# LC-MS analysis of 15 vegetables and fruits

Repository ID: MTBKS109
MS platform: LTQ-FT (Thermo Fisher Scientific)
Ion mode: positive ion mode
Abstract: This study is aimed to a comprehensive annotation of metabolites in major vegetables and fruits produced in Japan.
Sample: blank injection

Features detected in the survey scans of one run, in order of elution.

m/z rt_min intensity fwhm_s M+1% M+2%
480.340 48.70 3.3e3 12 - -
325.210 48.81 3.9e3 52 - -
392.287 48.85 3.4e3 14 - -
526.083 48.89 4.5e3 26 - -
613.749 48.97 4.3e3 28 - -
690.465 48.97 3.8e3 24 - -
649.851 48.97 3.6e3 19 - -
198.185 49.05 3.5e3 83 - -
249.206 49.09 6.1e3 31 - -
526.096 49.09 4.4e3 12 - -
392.287 49.09 4.2e3 45 - -
649.875 49.09 3.9e3 24 - -
613.760 49.17 4.9e3 28 - -
649.863 49.17 4.2e3 24 - -
690.478 49.17 4.0e3 24 - -
333.300 49.17 3.8e3 52 - -
526.089 49.25 4.8e3 28 - -
613.751 49.29 4.7e3 17 - -
526.077 49.29 4.5e3 36 - -
690.467 49.29 3.8e3 19 - -
613.768 49.33 4.9e3 19 - -
552.391 49.33 4.0e3 21 - -
581.460 49.41 5.0e3 10 - -
581.468 49.44 5.0e3 21 - -
480.345 49.44 3.3e3 24 - -
552.398 49.48 3.9e3 12 - -
613.776 49.48 3.7e3 24 - -
649.878 49.48 3.7e3 12 - -
581.477 49.52 4.4e3 14 - -
613.791 49.61 3.9e3 17 - -
581.495 49.64 5.4e3 17 - -
198.185 49.64 4.0e3 21 - -
480.370 49.64 3.7e3 14 - -
249.206 49.76 6.3e3 52 - -
526.102 49.76 4.5e3 14 - -
526.088 49.80 4.7e3 19 - -
613.769 49.80 4.5e3 14 - -
649.865 49.80 4.3e3 26 - -
480.343 49.80 3.3e3 21 - -
581.459 49.84 4.5e3 24 - -
690.476 49.84 3.8e3 19 - -
392.287 49.84 3.5e3 16 - -
690.498 49.88 4.7e3 26 - -
613.779 49.92 5.3e3 24 - -
526.096 49.92 5.0e3 19 - -
552.403 49.92 4.4e3 14 - -
333.300 50.00 4.0e3 31 - -
613.744 50.08 4.8e3 7 - -
581.442 50.08 4.7e3 10 - -
552.370 50.08 4.3e3 10 - -
526.069 50.08 4.3e3 7 - -
649.845 50.08 4.1e3 10 - -
480.325 50.08 3.6e3 17 - -
249.206 50.16 5.6e3 14 - -
526.050 50.16 4.7e3 12 - -
552.354 50.16 4.2e3 17 - -
613.750 50.23 4.8e3 21 - -
552.385 50.27 3.8e3 19 - -
526.074 50.31 5.2e3 43 - -
581.450 50.31 4.8e3 31 - -
649.854 50.31 4.4e3 19 - -
690.465 50.31 4.2e3 64 - -
552.377 50.31 4.2e3 31 - -
480.330 50.39 3.6e3 43 - -
613.764 50.47 4.6e3 45 - -
581.462 50.47 4.6e3 31 - -
690.481 50.47 4.3e3 24 - -
552.390 50.47 3.9e3 26 - -
333.300 50.47 3.6e3 24 27 -
480.340 50.51 3.3e3 42 - -
613.751 50.59 5.5e3 9 - -
581.450 50.59 5.2e3 9 - -
649.853 50.59 4.4e3 38 - -
552.378 50.59 4.4e3 21 - -
613.772 50.71 4.0e3 14 - -
581.468 50.71 3.7e3 12 - -
287.221 50.75 3.2e3 19 23 -
249.206 50.78 6.7e3 195 - -
581.423 50.82 3.7e3 12 - -
526.052 50.82 3.6e3 7 - -
526.066 50.86 4.9e3 14 - -
552.363 50.86 4.8e3 49 - -
649.841 50.86 3.9e3 14 - -
198.185 50.86 3.9e3 73 - -
480.322 50.86 3.8e3 12 - -
392.287 50.94 3.7e3 59 - -
613.764 51.02 5.5e3 16 - -
581.464 51.02 4.3e3 9 - -
552.389 51.02 4.0e3 16 - -
287.222 51.06 3.2e3 40 - -
613.735 51.10 5.3e3 40 - -
526.059 51.10 4.1e3 54 - -
649.834 51.10 4.0e3 31 - -
736.478 51.10 3.3e3 42 - -
581.423 51.18 4.7e3 19 - -
581.434 51.22 4.9e3 42 - -
690.447 51.22 4.3e3 24 - -
526.052 51.26 4.4e3 28 - -
649.824 51.26 3.9e3 19 - -
552.353 51.26 3.8e3 17 - -
690.436 51.26 3.7e3 14 - -
613.714 51.41 4.4e3 14 - -
552.345 51.41 3.8e3 24 - -
649.813 51.41 3.5e3 19 - -
552.373 51.45 3.3e3 14 - -
581.463 51.53 4.7e3 9 - -
613.767 51.53 4.5e3 17 - -
552.389 51.53 4.0e3 12 - -
649.871 51.53 3.5e3 17 - -
333.300 51.57 4.0e3 41 29 -
526.071 51.61 4.6e3 19 - -
649.849 51.61 4.4e3 26 - -
526.077 51.65 5.0e3 14 - -
552.379 51.65 4.6e3 36 - -
613.750 51.69 5.4e3 38 - -
690.463 51.69 4.1e3 38 - -
480.329 51.69 4.0e3 26 - -
581.456 51.73 5.1e3 31 - -
690.474 51.73 4.2e3 55 - -
649.859 51.77 4.5e3 57 - -
581.423 51.85 4.0e3 15 - -
649.825 51.85 3.3e3 12 - -
690.433 51.85 3.3e3 15 - -
198.185 51.93 3.6e3 83 - -
480.335 52.05 3.5e3 55 - -
392.287 52.05 3.2e3 17 - -
613.740 52.13 6.5e3 14 - -
581.439 52.13 6.3e3 14 - -
526.065 52.13 5.6e3 14 - -
552.366 52.13 5.6e3 12 - -
690.457 52.13 5.4e3 12 - -
480.322 52.13 4.3e3 26 - -
392.287 52.21 3.8e3 19 - -
581.446 52.32 4.9e3 12 - -
613.748 52.32 4.7e3 12 - -
649.868 52.44 4.2e3 38 - -
690.487 52.52 4.6e3 17 - -
526.085 52.52 4.2e3 38 - -
526.092 52.56 4.7e3 26 - -
649.877 52.56 4.0e3 9 - -
480.346 52.56 3.5e3 35 - -
613.757 52.64 5.1e3 16 - -
690.473 52.64 4.3e3 23 - -
392.287 52.64 3.4e3 16 - -
581.464 52.72 4.4e3 35 - -
581.471 52.75 4.7e3 23 - -
613.773 52.75 4.6e3 14 - -
649.878 52.75 3.7e3 9 - -
392.287 52.83 3.5e3 14 - -
581.432 52.91 4.0e3 16 - -
552.359 52.91 3.2e3 14 - -
649.830 52.91 3.2e3 19 - -
581.440 52.95 4.8e3 28 - -
613.735 52.95 3.9e3 7 - -
526.061 52.95 3.8e3 12 - -
690.448 52.95 3.5e3 14 - -
526.071 52.99 5.3e3 26 - -
552.372 52.99 4.6e3 28 - -
333.300 52.99 3.8e3 21 - -
392.287 53.07 3.4e3 16 - -
480.334 53.10 3.6e3 12 - -
198.185 53.18 4.5e3 51 - -
613.772 53.22 5.5e3 9 - -
480.342 53.22 4.1e3 25 - -
207.159 53.26 4.8e3 25 - -
333.300 53.30 3.2e3 9 33 -
207.158 53.34 4.3e3 23 - -
198.185 53.34 3.1e3 23 - -
613.735 53.37 5.4e3 21 - -
581.431 53.37 4.7e3 21 - -
690.449 53.37 4.7e3 21 - -
526.060 53.37 4.3e3 14 - -
552.363 53.37 4.2e3 23 - -
613.746 53.45 5.7e3 51 - -
526.069 53.45 4.7e3 23 - -
552.372 53.45 4.4e3 14 - -
649.845 53.45 4.4e3 19 - -
480.321 53.45 3.4e3 14 - -
649.868 53.61 5.2e3 30 - -
343.266 53.61 3.1e3 23 - -
581.465 53.64 5.1e3 16 - -
613.767 53.64 4.7e3 21 - -
526.096 53.68 4.5e3 7 - -
552.401 53.68 3.9e3 7 - -
649.882 53.68 3.4e3 12 - -
613.746 53.76 5.2e3 16 - -
526.067 53.76 5.1e3 21 - -
198.185 53.76 3.5e3 23 - -
333.300 53.76 3.3e3 19 34 -
526.088 53.88 5.8e3 26 - -
552.393 53.88 4.9e3 49 - -
690.483 53.99 4.3e3 37 - -
526.080 54.03 4.8e3 12 - -
581.457 54.07 5.7e3 21 - -
649.857 54.07 4.3e3 32 - -
1380.909 54.07 3.3e3 30 - -
613.734 54.15 4.7e3 12 - -
690.447 54.15 4.0e3 14 - -
392.287 54.15 3.4e3 42 - -
480.318 54.15 3.4e3 21 - -
198.185 54.23 3.7e3 42 - -
249.206 54.30 6.5e3 65 19 -
552.377 54.34 4.6e3 12 - -
480.331 54.34 3.8e3 14 - -
613.747 54.38 5.4e3 19 - -
690.463 54.38 4.6e3 21 - -
526.069 54.42 5.1e3 37 - -
649.845 54.42 4.4e3 21 - -
613.769 54.50 4.7e3 25 - -
649.871 54.53 4.2e3 12 - -
690.487 54.53 3.8e3 16 - -
333.300 54.57 3.6e3 23 - -
613.743 54.61 4.6e3 9 - -
581.442 54.61 4.4e3 12 - -
198.185 54.77 4.0e3 42 - -
249.206 54.81 6.2e3 37 - -
581.458 54.81 6.1e3 12 - -
613.760 54.81 6.0e3 28 - -
526.082 54.81 5.8e3 30 - -
552.385 54.81 5.1e3 28 - -
690.477 54.81 5.0e3 21 - -
649.862 54.81 5.0e3 32 - -
480.338 54.81 4.2e3 12 - -
392.287 54.84 3.5e3 25 - -
502.169 54.84 3.1e3 70 - -
198.185 54.92 3.8e3 35 - -
613.741 54.96 5.0e3 9 - -
526.066 54.96 5.0e3 9 - -
690.458 54.96 4.3e3 28 - -
649.843 54.96 4.0e3 26 - -
552.368 54.96 4.0e3 7 - -
613.780 55.04 5.5e3 16 - -
480.353 55.04 3.4e3 16 - -
613.757 55.11 4.6e3 19 - -
526.081 55.11 4.1e3 14 - -
552.384 55.11 3.8e3 16 - -
613.768 55.15 5.1e3 21 - -
613.748 55.23 5.7e3 19 - -
581.446 55.23 5.4e3 14 - -
526.073 55.23 5.3e3 21 - -
480.328 55.23 4.0e3 19 - -
333.300 55.23 3.8e3 35 - -
581.440 55.35 5.2e3 12 - -
649.848 55.35 4.8e3 28 - -
581.462 55.46 5.8e3 21 - -
613.763 55.46 5.7e3 19 - -
649.868 55.46 5.0e3 35 - -
526.085 55.46 5.0e3 23 - -
552.391 55.46 4.8e3 51 - -
690.483 55.46 4.7e3 35 - -
480.342 55.46 4.5e3 40 - -
502.173 55.46 3.3e3 16 - -
480.331 55.50 3.9e3 76 - -
333.300 55.58 3.3e3 21 - -
392.287 55.58 3.2e3 28 - -
249.206 55.62 6.7e3 16 13 -
736.497 55.70 3.6e3 58 - -
480.321 55.81 3.8e3 30 - -
581.438 55.85 6.1e3 12 - -
613.739 55.85 5.7e3 21 - -
552.368 55.85 5.4e3 12 - -
526.066 55.85 5.3e3 19 - -
649.841 55.85 5.3e3 12 - -
690.450 55.85 4.4e3 30 - -
333.300 55.85 3.7e3 26 - -
249.206 55.89 6.2e3 16 - -
198.185 55.89 3.9e3 58 - -
526.057 55.93 4.3e3 12 - -
649.831 55.93 4.0e3 19 - -
613.731 56.00 5.1e3 23 - -
581.430 56.00 4.7e3 19 - -
552.359 56.00 4.1e3 23 - -
325.210 56.00 3.1e3 72 - -
581.461 56.04 6.4e3 9 - -
613.764 56.20 8.0e3 14 - -
581.462 56.20 7.4e3 9 - -
526.087 56.20 7.3e3 9 - -
649.864 56.20 6.7e3 23 - -
552.390 56.20 6.3e3 28 - -
480.339 56.20 5.4e3 23 - -
1380.911 56.20 4.2e3 25 - -
409.180 56.20 4.0e3 21 - -
441.914 56.20 3.7e3 21 - -
736.511 56.20 3.7e3 28 - -
1104.745 56.20 3.6e3 32 - -
198.185 56.20 3.6e3 39 - -
745.537 56.20 3.3e3 362 - -
581.445 56.23 6.0e3 55 - -
649.851 56.23 5.5e3 62 - -
690.462 56.23 4.7e3 49 - -
649.871 56.27 4.6e3 7 - -
343.266 56.31 4.3e3 53 - -
526.062 56.35 4.2e3 32 - -
581.429 56.35 3.4e3 14 - -
333.300 56.47 3.4e3 25 - -
249.206 56.51 6.6e3 46 - -
613.745 56.62 5.9e3 51 - -
526.071 56.62 5.0e3 53 - -
480.323 56.62 3.7e3 46 - -
649.843 56.66 4.3e3 23 - -
613.729 56.70 5.6e3 35 - -
581.426 56.70 5.1e3 9 - -
526.055 56.70 4.9e3 16 - -
552.356 56.70 4.7e3 16 - -
649.831 56.70 4.7e3 32 - -
736.471 56.70 3.4e3 55 - -
581.459 56.74 4.6e3 28 - -
613.760 56.81 5.2e3 23 - -
502.162 56.81 3.1e3 86 - -
552.380 56.85 4.9e3 25 - -
649.861 56.89 4.5e3 25 - -
480.337 56.89 3.3e3 23 - -
249.206 56.93 6.1e3 97 - -
1380.883 56.93 3.6e3 44 - -
613.745 56.97 6.2e3 9 - -
690.451 57.01 4.3e3 26 - -
552.365 57.01 4.2e3 26 - -
613.726 57.04 4.9e3 23 - -
581.426 57.04 4.8e3 28 - -
526.051 57.04 4.6e3 12 - -
552.355 57.04 4.2e3 14 - -
649.826 57.04 4.1e3 14 - -
198.185 57.04 4.0e3 30 - -
480.309 57.04 3.6e3 14 - -
392.287 57.04 3.3e3 65 - -
526.063 57.16 4.8e3 26 - -
526.055 57.20 3.3e3 19 - -
343.266 57.28 3.3e3 21 - -
198.185 57.32 3.7e3 53 - -
613.752 57.36 5.9e3 53 - -
581.451 57.39 6.0e3 72 - -
526.077 57.39 5.7e3 14 - -
649.854 57.39 5.0e3 28 - -
690.465 57.39 4.7e3 44 - -
480.333 57.39 4.1e3 19 - -
736.492 57.39 3.4e3 70 - -
690.474 57.51 3.3e3 30 - -
581.442 57.59 5.4e3 53 - -
526.071 57.59 5.3e3 35 - -
552.372 57.59 4.9e3 37 - -
480.327 57.59 3.8e3 23 - -
613.744 57.62 5.2e3 23 - -
581.435 57.62 5.2e3 16 - -
392.287 57.62 3.5e3 9 - -
341.250 57.70 3.3e3 37 - -
649.826 57.86 4.0e3 14 - -
526.051 57.86 3.9e3 19 - -
581.421 57.86 3.8e3 14 - -
690.440 57.86 3.5e3 32 - -
341.250 57.93 3.1e3 23 - -
333.300 57.97 3.7e3 100 - -
649.836 58.01 5.4e3 49 - -
552.361 58.01 4.9e3 16 - -
736.479 58.01 4.8e3 63 - -
690.451 58.01 4.7e3 53 - -
480.317 58.01 4.0e3 37 - -
198.185 58.01 3.5e3 69 - -
581.431 58.05 5.9e3 26 - -
526.059 58.05 5.8e3 28 - -
613.733 58.05 5.5e3 56 - -
1104.694 58.05 3.1e3 60 - -
526.066 58.17 7.2e3 39 - -
480.321 58.17 5.2e3 46 - -
343.266 58.17 3.6e3 16 - -
327.271 58.17 3.1e3 30 - -
333.300 58.32 3.7e3 19 - -
392.287 58.43 3.3e3 16 - -
249.206 58.47 6.7e3 16 - -
581.439 58.51 7.0e3 39 - -
690.438 58.55 4.2e3 16 - -
649.844 58.59 6.6e3 28 - -
690.458 58.59 5.2e3 32 - -
1380.867 58.59 4.5e3 25 - -
502.154 58.59 3.6e3 39 - -
441.897 58.59 3.6e3 58 - -
409.164 58.59 3.3e3 55 - -
613.742 58.63 7.5e3 32 - -
526.073 58.67 5.1e3 32 - -
552.376 58.67 4.4e3 21 - -
581.455 58.67 4.2e3 21 - -
480.326 58.70 3.8e3 37 - -
736.491 58.70 3.2e3 30 - -
357.245 58.78 3.3e3 54 - -
198.185 58.82 4.1e3 100 - -
249.206 58.86 5.8e3 31 16 -
343.266 58.86 4.6e3 35 - -
649.832 58.90 5.0e3 12 - -
690.445 58.90 4.5e3 10 - -
552.356 58.90 4.5e3 17 - -
341.250 58.90 4.1e3 17 - -
333.300 58.98 3.6e3 56 - -
392.287 58.98 3.2e3 33 - -
581.448 59.02 6.0e3 14 - -
613.750 59.02 5.8e3 12 - -
526.074 59.02 5.3e3 14 - -
649.853 59.02 5.1e3 33 - -
552.376 59.02 4.7e3 14 - -
690.466 59.02 4.6e3 17 - -
480.329 59.02 4.0e3 14 - -
736.496 59.02 3.1e3 19 - -
